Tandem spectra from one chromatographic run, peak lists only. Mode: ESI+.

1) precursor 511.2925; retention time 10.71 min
(142.938,100%), (209.078,16%), (123.040,13%), (509.254,12%), (184.886,12%), (283.262,11%), (90.976,11%), (235.127,9%), (238.107,8%), (237.112,8%)

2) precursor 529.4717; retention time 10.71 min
(90.975,100%), (158.964,65%), (527.444,52%), (200.954,43%), (123.039,41%), (197.081,38%), (137.060,37%), (109.097,22%), (190.922,21%), (226.950,20%)

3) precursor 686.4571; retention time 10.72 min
(216.922,100%), (226.950,84%), (90.976,66%), (209.079,38%), (237.110,35%), (307.158,30%), (683.627,30%), (158.966,28%), (339.180,26%), (123.040,24%)

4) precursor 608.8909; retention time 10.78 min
(200.952,100%), (336.928,17%), (226.951,15%), (123.040,10%), (607.337,8%), (295.147,8%), (165.088,7%), (193.082,7%), (64.977,7%), (137.058,6%)

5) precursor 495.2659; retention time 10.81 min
(429.330,100%), (90.976,46%), (158.963,36%), (123.040,24%), (430.338,21%), (237.109,20%), (184.889,13%), (253.137,12%), (226.948,11%), (235.094,10%)

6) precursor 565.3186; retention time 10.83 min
(429.331,100%), (226.952,45%), (158.964,26%), (430.334,23%), (90.977,19%), (237.110,13%), (123.042,7%), (562.523,5%), (209.075,4%), (563.389,4%)

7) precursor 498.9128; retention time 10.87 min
(226.951,100%), (429.328,57%), (158.962,26%), (90.976,19%), (430.336,15%), (181.084,13%), (123.040,13%), (497.238,12%), (137.058,11%), (237.108,7%)

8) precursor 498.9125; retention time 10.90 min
(226.952,100%), (158.963,53%), (429.330,45%), (90.975,27%), (181.083,22%), (497.234,17%), (123.041,17%), (237.109,13%), (497.316,10%), (137.057,9%)

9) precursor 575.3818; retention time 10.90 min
(475.350,100%), (476.357,40%), (209.056,38%), (90.976,11%), (200.953,10%), (573.500,7%), (216.918,6%), (197.079,6%), (477.357,6%), (237.112,5%)

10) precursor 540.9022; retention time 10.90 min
(200.951,100%), (336.924,23%), (539.285,23%), (282.281,13%), (205.088,6%), (237.111,6%), (181.079,6%), (193.080,6%), (253.113,6%), (90.978,6%)

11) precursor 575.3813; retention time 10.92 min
(475.353,100%), (209.055,47%), (476.356,32%), (477.359,7%), (210.060,4%), (493.364,4%), (200.950,3%), (237.109,3%), (573.481,3%), (123.041,2%)

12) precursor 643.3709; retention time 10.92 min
(475.354,100%), (575.368,35%), (476.354,32%), (641.334,12%), (123.041,10%), (576.371,9%), (137.055,7%), (200.954,7%), (158.964,6%), (477.354,5%)

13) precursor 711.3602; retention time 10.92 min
(575.366,100%), (475.353,96%), (476.355,50%), (576.371,38%), (200.952,25%), (90.977,18%), (643.349,15%), (158.965,14%), (226.953,13%), (709.166,13%)

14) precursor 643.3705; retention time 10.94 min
(475.351,100%), (575.369,49%), (476.356,45%), (576.369,19%), (209.054,13%), (493.359,9%), (641.335,9%), (195.102,8%), (323.147,7%), (200.952,6%)

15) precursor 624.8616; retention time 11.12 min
(622.029,100%), (623.032,19%), (226.950,12%), (540.001,10%), (216.923,8%), (123.040,5%), (477.990,5%), (158.963,4%), (455.990,3%), (295.154,2%)

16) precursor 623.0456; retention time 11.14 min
(540.006,100%), (226.951,71%), (477.994,34%), (216.922,29%), (158.965,23%), (415.971,18%), (218.918,17%), (475.993,16%), (558.009,14%), (619.454,12%)

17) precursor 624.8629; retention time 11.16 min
(622.029,100%), (623.028,17%), (540.008,12%), (226.950,5%), (216.921,4%), (477.987,4%), (475.994,4%), (90.977,3%), (200.951,2%), (123.041,2%)

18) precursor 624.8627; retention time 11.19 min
(622.029,100%), (623.030,16%), (226.949,11%), (540.008,10%), (216.921,5%), (477.990,4%), (200.948,3%), (475.990,3%), (541.009,2%), (558.014,2%)

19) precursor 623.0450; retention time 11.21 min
(540.006,100%), (226.951,93%), (216.922,55%), (477.987,49%), (558.012,39%), (200.953,27%), (158.964,24%), (393.976,20%), (415.970,20%), (351.964,19%)

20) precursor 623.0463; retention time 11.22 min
(226.951,100%), (540.004,96%), (216.923,35%), (475.990,33%), (477.988,29%), (158.964,24%), (455.984,21%), (123.042,20%), (200.951,18%), (457.976,17%)

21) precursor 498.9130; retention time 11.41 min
(226.950,100%), (158.964,45%), (90.976,17%), (497.234,9%), (362.923,7%), (123.040,7%), (137.057,5%), (197.076,5%), (253.105,5%), (367.172,4%)

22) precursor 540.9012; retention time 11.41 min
(200.952,100%), (237.109,20%), (209.078,15%), (123.040,14%), (137.059,14%), (311.291,13%), (309.161,12%), (256.265,12%), (193.080,11%), (539.274,10%)

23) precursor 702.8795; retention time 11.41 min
(226.951,100%), (362.926,27%), (158.964,13%), (294.940,12%), (123.040,8%), (90.976,8%), (671.378,8%), (195.102,7%), (699.621,7%), (267.119,6%)

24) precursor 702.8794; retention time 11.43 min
(226.951,100%), (430.915,64%), (362.925,59%), (701.348,16%), (294.937,15%), (700.577,13%), (216.923,11%), (158.966,11%), (197.080,10%), (498.906,10%)

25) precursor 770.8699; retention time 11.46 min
(226.952,100%), (362.922,20%), (137.056,19%), (216.920,16%), (158.963,15%), (430.921,14%), (123.041,12%), (211.096,11%), (181.085,9%), (336.934,9%)

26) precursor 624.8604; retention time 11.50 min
(622.028,100%), (623.032,17%), (226.951,11%), (540.003,7%), (158.963,5%), (216.922,5%), (477.989,4%), (393.968,3%), (558.021,3%), (90.977,3%)

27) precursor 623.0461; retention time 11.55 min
(226.951,100%), (352.899,48%), (621.339,24%), (216.919,24%), (200.951,18%), (158.962,16%), (420.879,16%), (362.929,13%), (540.005,12%), (137.058,10%)

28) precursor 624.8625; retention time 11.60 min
(622.030,100%), (623.034,18%), (540.005,12%), (226.952,9%), (158.962,6%), (216.923,5%), (558.021,3%), (393.969,3%), (477.987,2%), (475.999,2%)

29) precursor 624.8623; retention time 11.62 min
(622.029,100%), (623.031,18%), (226.952,14%), (540.001,12%), (158.964,6%), (216.923,5%), (477.994,4%), (90.977,3%), (137.056,3%), (393.974,3%)

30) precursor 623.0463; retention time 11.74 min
(540.007,100%), (226.950,69%), (216.923,49%), (477.995,47%), (158.964,46%), (123.041,36%), (558.016,32%), (200.954,28%), (393.977,19%), (352.898,15%)

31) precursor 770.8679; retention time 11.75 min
(226.951,100%), (430.912,18%), (362.926,17%), (158.963,11%), (216.921,6%), (351.175,5%), (197.078,5%), (323.148,5%), (195.094,5%), (279.123,5%)

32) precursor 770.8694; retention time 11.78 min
(226.951,100%), (430.912,23%), (362.926,18%), (158.964,13%), (294.945,10%), (137.055,8%), (336.925,8%), (498.897,7%), (311.147,7%), (253.098,7%)

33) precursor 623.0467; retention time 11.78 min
(540.009,100%), (226.950,82%), (216.922,58%), (558.015,58%), (477.987,48%), (158.965,31%), (393.967,30%), (200.949,30%), (90.974,28%), (475.988,25%)

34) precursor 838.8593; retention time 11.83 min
(226.952,100%), (362.925,61%), (430.914,57%), (498.899,16%), (158.964,13%), (200.951,12%), (397.185,11%), (216.924,11%), (294.938,10%), (237.109,9%)

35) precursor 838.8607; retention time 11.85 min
(226.950,100%), (362.925,55%), (430.912,55%), (498.900,16%), (294.940,15%), (431.909,10%), (90.973,9%), (193.083,8%), (227.956,8%), (566.883,7%)

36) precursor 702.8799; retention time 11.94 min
(226.951,100%), (362.926,26%), (158.963,23%), (90.976,16%), (294.936,14%), (216.923,14%), (200.955,7%), (430.912,7%), (237.111,6%), (181.083,5%)

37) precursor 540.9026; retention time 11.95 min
(200.952,100%), (336.929,19%), (123.040,10%), (539.278,10%), (226.949,9%), (237.108,6%), (538.260,6%), (181.083,6%), (311.148,5%), (267.121,5%)

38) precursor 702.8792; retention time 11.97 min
(226.950,100%), (158.964,15%), (362.927,13%), (294.941,9%), (123.041,8%), (200.951,6%), (90.974,5%), (193.085,5%), (175.033,5%), (237.110,5%)

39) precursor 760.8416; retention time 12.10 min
(226.950,100%), (216.922,37%), (352.895,28%), (362.930,14%), (420.888,14%), (137.056,13%), (404.916,12%), (200.951,10%), (218.922,9%), (422.885,9%)

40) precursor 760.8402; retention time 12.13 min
(226.950,100%), (216.921,61%), (420.887,33%), (352.898,29%), (123.038,17%), (362.924,16%), (353.916,14%), (200.949,12%), (294.936,11%), (158.965,11%)

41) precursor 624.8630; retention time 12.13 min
(622.027,100%), (623.034,21%), (540.008,15%), (226.951,12%), (558.015,6%), (158.963,6%), (216.922,3%), (477.988,3%), (197.076,3%), (393.970,3%)

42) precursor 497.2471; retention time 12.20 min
(158.963,100%), (90.977,92%), (226.950,53%), (237.108,16%), (137.055,12%), (179.066,12%), (123.042,11%), (495.237,10%), (197.080,8%), (165.050,8%)

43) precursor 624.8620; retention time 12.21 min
(622.030,100%), (623.034,16%), (226.951,14%), (540.009,12%), (216.923,8%), (200.950,7%), (558.016,5%), (477.990,5%), (90.976,5%), (158.963,4%)

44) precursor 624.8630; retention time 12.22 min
(622.027,100%), (623.032,15%), (226.951,12%), (540.004,10%), (158.964,9%), (216.922,6%), (200.952,5%), (477.993,4%), (90.976,4%), (123.039,4%)

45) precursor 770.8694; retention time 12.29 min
(226.950,100%), (362.926,30%), (294.939,16%), (430.916,14%), (158.964,10%), (293.133,9%), (123.044,6%), (200.953,5%), (197.079,5%), (216.922,5%)

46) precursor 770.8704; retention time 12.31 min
(226.951,100%), (362.925,24%), (158.964,17%), (430.915,10%), (123.042,10%), (294.938,8%), (237.106,7%), (90.977,6%), (227.954,6%), (269.135,6%)

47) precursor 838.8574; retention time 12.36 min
(226.950,100%), (430.912,72%), (362.925,37%), (294.938,18%), (158.962,17%), (566.887,15%), (498.903,12%), (634.877,10%), (90.977,8%), (253.108,7%)

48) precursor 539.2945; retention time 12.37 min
(200.952,100%), (123.042,25%), (237.108,20%), (537.270,18%), (195.101,12%), (197.076,11%), (256.263,10%), (177.091,10%), (158.964,9%), (207.095,9%)

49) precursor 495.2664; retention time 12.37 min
(90.976,100%), (158.964,62%), (226.950,28%), (493.227,23%), (237.106,14%), (295.148,13%), (123.042,12%), (162.999,11%), (363.787,9%), (121.060,9%)

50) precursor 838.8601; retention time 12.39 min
(226.951,100%), (430.913,65%), (362.926,59%), (294.940,20%), (498.906,13%), (431.917,8%), (158.961,8%), (336.923,8%), (216.921,6%), (211.095,6%)

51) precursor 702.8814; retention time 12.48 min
(226.951,100%), (158.963,30%), (362.926,18%), (294.938,11%), (227.950,9%), (430.916,9%), (137.056,8%), (123.040,8%), (90.974,7%), (251.089,6%)

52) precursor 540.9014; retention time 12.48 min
(200.950,100%), (256.264,15%), (226.954,14%), (237.110,12%), (181.081,10%), (123.042,10%), (209.074,8%), (295.152,8%), (539.276,8%), (179.068,7%)

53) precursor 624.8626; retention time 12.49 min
(622.030,100%), (623.032,16%), (226.951,12%), (540.006,12%), (216.923,7%), (158.964,6%), (558.017,4%), (90.977,4%), (393.970,3%), (123.042,3%)

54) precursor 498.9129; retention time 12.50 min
(226.951,100%), (158.964,43%), (90.976,23%), (123.042,9%), (253.102,6%), (227.955,5%), (195.102,4%), (497.264,4%), (137.056,4%), (237.113,3%)

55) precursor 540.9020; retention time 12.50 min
(200.952,100%), (64.978,23%), (256.266,21%), (181.082,16%), (123.042,15%), (283.268,14%), (237.111,12%), (223.091,11%), (195.100,9%), (158.963,8%)

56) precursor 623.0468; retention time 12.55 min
(226.952,100%), (540.006,85%), (216.924,43%), (158.964,41%), (477.992,36%), (558.030,30%), (619.431,24%), (393.968,22%), (123.041,21%), (415.974,20%)

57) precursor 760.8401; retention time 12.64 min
(226.951,100%), (216.922,71%), (352.895,37%), (158.965,27%), (362.931,25%), (294.936,17%), (123.041,17%), (354.894,17%), (200.952,16%), (422.888,16%)

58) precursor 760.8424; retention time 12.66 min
(226.952,100%), (216.925,32%), (352.898,31%), (200.954,26%), (420.876,23%), (362.924,22%), (158.967,16%), (354.893,12%), (422.881,12%), (336.918,10%)

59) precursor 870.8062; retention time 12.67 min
(226.951,100%), (430.910,24%), (158.964,20%), (362.927,19%), (200.950,14%), (336.929,12%), (253.104,10%), (123.042,9%), (181.082,9%), (472.915,8%)

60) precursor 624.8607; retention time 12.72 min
(622.028,100%), (623.029,14%), (540.006,14%), (226.950,10%), (216.921,7%), (477.990,6%), (123.041,4%), (158.964,4%), (558.021,3%), (200.949,3%)

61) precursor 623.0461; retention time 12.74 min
(226.951,100%), (540.008,75%), (216.923,64%), (477.990,35%), (158.966,29%), (558.014,26%), (90.976,23%), (181.088,17%), (193.082,17%), (165.050,15%)

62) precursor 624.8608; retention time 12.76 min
(622.027,100%), (623.030,20%), (226.950,14%), (540.005,11%), (216.925,7%), (477.990,5%), (200.951,5%), (558.013,4%), (158.963,3%), (455.988,3%)

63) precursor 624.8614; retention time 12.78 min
(622.028,100%), (623.030,16%), (226.951,13%), (540.007,9%), (158.962,5%), (216.921,5%), (90.977,4%), (558.017,4%), (331.954,3%), (477.992,3%)

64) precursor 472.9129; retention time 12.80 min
(200.951,100%), (471.331,17%), (137.057,16%), (209.079,12%), (226.950,11%), (471.215,9%), (336.932,9%), (90.976,9%), (64.978,8%), (193.082,8%)

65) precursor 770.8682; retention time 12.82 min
(226.952,100%), (362.926,20%), (158.964,18%), (430.912,16%), (294.936,11%), (123.042,10%), (216.922,9%), (137.056,8%), (498.902,6%), (223.097,5%)

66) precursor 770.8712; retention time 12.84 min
(226.951,100%), (362.924,48%), (430.913,43%), (200.952,16%), (216.921,12%), (158.964,10%), (294.940,9%), (195.099,8%), (336.920,7%), (498.900,7%)

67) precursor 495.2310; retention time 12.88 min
(158.963,100%), (226.951,62%), (90.976,55%), (209.078,16%), (123.041,15%), (493.216,14%), (162.997,14%), (223.093,10%), (124.049,9%), (221.081,9%)

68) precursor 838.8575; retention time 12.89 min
(226.951,100%), (430.914,70%), (362.927,64%), (294.938,16%), (498.904,15%), (566.884,15%), (200.953,7%), (158.962,6%), (702.862,5%), (216.922,5%)

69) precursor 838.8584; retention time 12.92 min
(226.951,100%), (430.913,76%), (362.927,61%), (566.888,16%), (498.904,14%), (294.937,14%), (431.920,11%), (238.114,7%), (295.155,5%), (158.962,5%)

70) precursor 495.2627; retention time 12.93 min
(158.963,100%), (90.976,52%), (226.950,29%), (123.040,17%), (209.077,15%), (493.226,12%), (237.110,11%), (137.058,11%), (193.080,11%), (205.084,10%)

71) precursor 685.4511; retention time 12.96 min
(226.950,100%), (216.922,71%), (683.623,51%), (218.920,38%), (158.963,37%), (123.042,34%), (352.897,31%), (221.112,20%), (404.914,20%), (411.162,20%)

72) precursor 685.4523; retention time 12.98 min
(216.922,100%), (226.951,69%), (218.918,40%), (683.630,30%), (90.976,26%), (267.126,25%), (158.962,24%), (227.955,24%), (137.058,24%), (295.157,21%)

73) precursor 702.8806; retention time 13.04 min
(226.951,100%), (362.925,21%), (158.963,17%), (200.950,7%), (430.911,6%), (294.936,6%), (123.041,4%), (227.957,3%), (336.924,3%), (90.977,2%)

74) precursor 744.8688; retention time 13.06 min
(200.952,100%), (336.926,71%), (83.060,56%), (226.951,36%), (404.915,24%), (216.921,21%), (123.043,13%), (158.962,9%), (472.904,8%), (243.945,7%)

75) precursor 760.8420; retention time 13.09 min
(226.951,100%), (216.921,38%), (420.881,28%), (200.952,26%), (352.895,24%), (362.924,24%), (158.964,23%), (336.927,15%), (218.923,15%), (430.900,12%)

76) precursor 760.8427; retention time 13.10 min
(226.951,100%), (216.922,35%), (420.883,31%), (352.899,23%), (200.951,23%), (362.923,17%), (294.937,16%), (158.963,15%), (422.881,13%), (218.923,12%)

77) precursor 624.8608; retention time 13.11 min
(622.028,100%), (623.030,20%), (540.005,10%), (226.950,9%), (216.923,8%), (158.963,7%), (477.990,6%), (558.007,4%), (200.952,3%), (218.919,3%)

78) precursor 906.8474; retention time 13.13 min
(430.914,100%), (226.950,80%), (362.927,58%), (498.898,31%), (566.889,20%), (634.876,17%), (158.963,15%), (200.953,9%), (294.938,9%), (90.976,6%)

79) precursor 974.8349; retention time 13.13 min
(430.913,100%), (226.952,88%), (362.924,56%), (566.886,44%), (634.872,28%), (498.895,24%), (702.861,17%), (200.952,14%), (158.965,11%), (311.146,11%)

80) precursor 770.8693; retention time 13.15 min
(226.951,100%), (362.926,32%), (430.914,20%), (158.963,14%), (294.938,9%), (227.954,7%), (90.976,6%), (498.898,3%), (228.957,2%), (431.926,2%)

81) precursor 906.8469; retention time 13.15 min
(430.913,100%), (226.951,92%), (362.924,67%), (498.900,38%), (566.887,29%), (634.873,20%), (158.964,13%), (294.943,10%), (431.913,9%), (363.930,8%)

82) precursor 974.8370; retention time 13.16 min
(430.913,100%), (226.952,76%), (566.887,65%), (362.924,62%), (498.899,48%), (634.873,36%), (702.862,31%), (158.964,18%), (294.940,12%), (431.926,9%)

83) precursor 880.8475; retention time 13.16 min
(472.901,100%), (336.925,92%), (226.950,80%), (404.911,68%), (200.952,60%), (540.885,36%), (608.877,30%), (158.962,19%), (362.933,13%), (473.904,11%)

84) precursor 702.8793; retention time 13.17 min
(226.951,100%), (362.926,21%), (158.963,17%), (430.912,9%), (294.938,7%), (90.976,5%), (227.955,5%), (200.952,3%), (228.954,1%)

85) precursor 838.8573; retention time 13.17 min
(226.951,100%), (430.912,99%), (362.926,65%), (498.900,22%), (566.884,16%), (294.937,11%), (158.963,7%), (90.976,5%), (634.872,5%), (431.917,5%)

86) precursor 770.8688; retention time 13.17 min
(226.950,100%), (362.927,37%), (430.914,28%), (158.964,8%), (294.939,6%), (498.902,6%), (227.954,5%), (200.951,3%), (90.977,3%), (431.915,3%)

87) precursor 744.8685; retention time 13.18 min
(200.952,100%), (336.927,85%), (404.914,19%), (226.949,19%), (472.902,13%), (158.964,8%), (540.887,6%), (90.976,6%), (83.058,5%), (268.941,5%)

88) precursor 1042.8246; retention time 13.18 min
(430.913,100%), (498.899,96%), (634.877,81%), (566.890,78%), (226.951,66%), (362.926,64%), (702.867,55%), (770.855,37%), (158.964,27%), (640.833,17%)

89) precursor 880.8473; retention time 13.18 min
(336.926,100%), (472.902,71%), (404.914,56%), (540.889,52%), (226.951,43%), (608.879,26%), (200.950,26%), (158.962,17%), (362.925,15%), (676.862,12%)

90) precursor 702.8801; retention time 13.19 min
(226.951,100%), (362.925,19%), (158.963,18%), (90.976,9%), (430.912,8%), (294.938,6%), (227.955,4%), (200.953,2%), (498.904,2%), (228.954,1%)

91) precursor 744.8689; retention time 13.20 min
(200.952,100%), (336.927,92%), (404.914,28%), (226.950,28%), (472.900,14%), (158.964,7%), (83.060,6%), (514.890,5%), (268.938,5%), (267.129,4%)

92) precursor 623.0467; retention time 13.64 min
(540.005,100%), (477.990,33%), (558.017,28%), (475.991,19%), (455.988,18%), (393.971,14%), (541.008,12%), (415.972,10%), (413.979,9%), (331.957,8%)

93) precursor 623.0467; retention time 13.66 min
(540.006,100%), (477.989,40%), (558.018,32%), (475.995,19%), (455.987,15%), (393.970,15%), (415.975,13%), (413.977,11%), (541.010,10%), (331.952,7%)

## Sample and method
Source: Homo sapiens
Instrument: maXis
Preparation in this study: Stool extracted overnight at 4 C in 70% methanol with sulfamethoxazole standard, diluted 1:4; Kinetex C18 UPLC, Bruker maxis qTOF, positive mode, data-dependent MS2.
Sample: material: feces; clinical group: ulcerative colitis
Data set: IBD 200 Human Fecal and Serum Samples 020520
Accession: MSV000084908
